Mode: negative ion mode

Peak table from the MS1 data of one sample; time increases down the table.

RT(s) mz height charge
457 344.861 2.2e1 -
458 184.890 1.0e1 -
458 219.828 8.1e0 -
458 192.888 7.1e0 -
458 634.622 4.1e0 -
459 189.887 7.1e0 -
460 302.789 1.6e1 -
460 248.936 1.4e1 -
461 439.249 1.6e1 -
461 247.941 1.2e1 -
461 263.827 5.1e0 -
462 250.942 1.9e1 -
462 186.889 8.1e0 -
464 611.353 2.5e1 1
464 145.899 1.8e1 -
464 176.865 7.8e0 -
464 247.814 4.1e0 -
465 148.904 1.9e1 -
465 187.893 1.1e1 -
466 103.921 1.0e1 -
466 112.988 6.1e0 -
467 188.885 1.2e1 -
467 316.872 9.7e0 -
467 322.745 9.1e0 -
467 259.818 8.1e0 -
468 218.835 9.1e0 -
469 174.867 9.2e0 -
469 232.818 4.1e0 -
470 127.934 3.5e0 -
470 113.944 3.0e0 -
471 137.010 1.8e1 -
472 117.929 1.5e1 -
473 148.901 1.6e1 -
473 145.897 1.5e1 -
473 216.829 1.0e1 -
473 219.826 9.0e0 -
473 263.824 4.3e0 -
474 246.938 1.4e1 -
474 260.824 7.1e0 -
474 412.745 3.0e0 -
475 118.925 4.1e0 -
476 186.935 6.3e0 -
478 194.906 4.1e0 -
479 307.786 1.0e1 -
481 146.936 1.2e1 -
481 318.757 6.9e0 -
481 114.937 6.1e0 -
482 112.985 1.1e1 -
482 543.735 3.4e0 -
483 448.692 3.0e0 -
484 420.789 5.1e0 -
485 144.895 2.5e1 -
485 256.827 6.7e0 -
485 436.040 4.1e0 -
487 190.886 1.6e1 -
487 457.784 8.1e0 -
488 300.788 9.4e0 -
488 632.662 3.0e0 -
489 308.781 1.1e1 -
490 114.935 7.1e0 -
490 243.822 7.1e0 -
492 344.869 1.4e1 -
492 296.786 6.1e0 -
492 244.824 4.1e0 -
493 144.900 3.1e1 -
494 190.889 1.3e1 -
494 264.823 6.4e0 -
494 113.930 5.1e0 -
495 301.792 1.4e1 -
496 161.892 3.0e1 -
496 304.791 1.6e1 -
496 581.250 9.1e0 -
496 186.892 8.1e0 -
497 188.890 1.2e1 -
497 260.820 7.8e0 -
498 118.931 8.1e0 -
499 441.248 3.0e0 -
500 649.638 5.1e0 -
501 148.903 2.0e1 -
501 143.900 2.0e1 -
501 142.898 1.9e1 -
501 190.893 1.4e1 -
501 305.784 1.0e1 -
501 103.924 8.1e0 -
501 176.890 3.0e0 -
502 184.890 1.0e1 -
502 340.869 9.1e0 -
503 186.932 7.2e0 -
505 103.918 1.4e1 -
505 117.927 1.3e1 -
505 250.942 1.1e1 -
505 112.983 9.1e0 -
505 429.813 8.8e0 -
505 176.844 7.1e0 -
505 457.780 5.5e0 -
506 972.450 1.5e1 -
506 320.743 8.1e0 -
507 102.935 1.9e1 -
507 189.894 3.0e0 -
508 223.029 2.0e1 -
508 146.936 1.1e1 -
508 243.815 5.1e0 -
509 174.863 1.4e1 -
509 1017.475 7.1e0 -
509 264.827 6.4e0 -
510 401.803 1.2e1 -
511 102.949 1.2e1 -
511 316.873 1.1e1 -
511 240.869 9.1e0 -
512 457.789 8.1e0 -
512 318.982 6.1e0 -
512 183.015 5.1e0 -
512 104.930 5.1e0 -
513 103.921 4.3e0 -
513 923.416 4.1e0 -
515 220.825 1.1e1 -
515 250.945 1.1e1 -
515 201.149 7.8e0 -
515 190.930 7.1e0 -
515 129.937 7.1e0 -
516 144.927 1.0e1 -
517 220.829 9.1e0 -
517 136.896 4.1e0 -
517 127.926 3.0e0 -
518 461.232 2.7e1 -
518 972.429 2.0e1 -
518 188.887 1.4e1 -
519 342.865 7.3e0 -
520 148.900 1.6e1 -
521 184.889 1.0e1 -
521 154.949 7.1e0 -
521 271.865 4.1e0 -
521 486.769 4.0e0 -
522 248.943 1.5e1 -
522 401.808 1.2e1 -
522 261.820 6.1e0 -
523 190.888 2.1e1 -
523 140.898 1.8e1 -
523 542.737 6.1e0 -
523 457.805 5.1e0 -
524 178.843 6.1e0 -
525 186.889 1.2e1 -
525 215.170 8.1e0 -
525 189.854 8.1e0 -
525 112.989 6.1e0 -
528 104.926 4.1e0 -
529 256.825 6.8e0 -
530 258.823 9.1e0 -
530 529.720 7.1e0 -
531 270.862 1.0e1 -
532 144.898 2.0e1 -
532 145.898 1.8e1 -
532 300.802 1.1e1 -
533 148.899 2.0e1 -
533 304.786 1.7e1 -
533 137.010 1.6e1 -
533 345.866 6.1e0 -
533 544.715 3.0e0 -
534 216.839 9.1e0 -
534 867.292 7.1e0 -
534 217.833 6.1e0 -
534 247.826 3.0e0 -
537 117.926 1.2e1 -
537 144.925 9.2e0 -
537 184.888 7.1e0 -
537 103.919 6.1e0 -
538 302.789 1.1e1 -
540 246.940 1.3e1 -
540 262.822 1.1e1 -
540 316.866 9.1e0 -
542 302.781 1.3e1 -
542 236.867 5.1e0 -
543 100.934 1.8e1 -
543 629.981 1.5e1 -
543 215.164 8.1e0 -
543 705.000 5.4e0 -
544 140.902 1.7e1 -
544 628.987 1.5e1 -
544 786.932 9.4e0 -
544 305.783 9.2e0 -
545 528.066 2.0e1 -
545 526.099 2.0e1 -
546 240.864 8.7e0 -
547 674.966 1.2e1 -
548 158.894 3.1e1 -
548 307.784 7.1e0 -
548 447.809 5.1e0 -
549 248.936 1.8e1 -
549 457.785 4.1e0 -
550 142.897 1.3e1 -
550 294.186 1.1e1 -
551 306.789 1.2e1 -
552 161.897 2.8e1 -
553 344.864 1.6e1 -
553 308.786 1.0e1 -
553 129.932 6.1e0 -
554 368.981 1.7e1 -
555 190.891 1.7e1 -
555 250.945 1.6e1 -
555 246.937 8.1e0 -
